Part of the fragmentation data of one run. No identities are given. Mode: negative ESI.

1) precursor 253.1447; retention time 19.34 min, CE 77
MZ	rel_int %
79.3608	49
82.6702	50
209.1559	100
230.9336	49

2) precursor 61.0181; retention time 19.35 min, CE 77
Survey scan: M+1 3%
MZ	rel_int %
60.9933	2
61.0182	100

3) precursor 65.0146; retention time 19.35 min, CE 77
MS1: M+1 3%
MZ	rel_int %
64.0069	3
65.0146	100

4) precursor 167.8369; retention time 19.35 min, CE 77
MZ	rel_int %
59.8024	7
65.5298	5
91.1941	6
91.4423	6
132.8680	100
167.8363	17

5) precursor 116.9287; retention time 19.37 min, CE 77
MZ	rel_int %
40.9223	1
72.0127	1
92.0500	1
99.9260	34
116.9287	100

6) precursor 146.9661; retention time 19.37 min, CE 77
MZ	rel_int %
61.9885	100
70.8599	3
104.2002	4
112.5697	4

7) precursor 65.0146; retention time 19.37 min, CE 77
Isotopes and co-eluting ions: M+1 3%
MZ	rel_int %
44.5031	100

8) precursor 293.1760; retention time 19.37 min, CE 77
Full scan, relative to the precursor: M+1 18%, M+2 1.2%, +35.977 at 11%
MZ	rel_int %
71.0140	5
192.1153	7
193.1591	3
220.1471	54
221.1549	100
236.1057	60
274.8817	3
293.1787	4

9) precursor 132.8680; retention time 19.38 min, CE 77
MZ	rel_int %
65.0147	12
106.0415	10
132.8682	100

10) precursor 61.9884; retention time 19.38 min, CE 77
MZ	rel_int %
45.9935	6
61.9885	100

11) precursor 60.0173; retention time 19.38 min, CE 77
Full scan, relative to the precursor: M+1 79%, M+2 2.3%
MZ	rel_int %
59.9855	1
60.0173	100

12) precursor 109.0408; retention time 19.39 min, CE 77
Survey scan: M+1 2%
MZ	rel_int %
41.9986	33
50.0038	23
50.0259	16
67.0303	100
82.0300	21
90.9202	16
92.9742	15
109.0405	84

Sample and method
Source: Escherichia coli
MS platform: Thermo Orbitrap Exploris 240
This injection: strain: clinical isolate; time: 2 h; dose: 4x MIC; material: bacterial cell pellet
Project: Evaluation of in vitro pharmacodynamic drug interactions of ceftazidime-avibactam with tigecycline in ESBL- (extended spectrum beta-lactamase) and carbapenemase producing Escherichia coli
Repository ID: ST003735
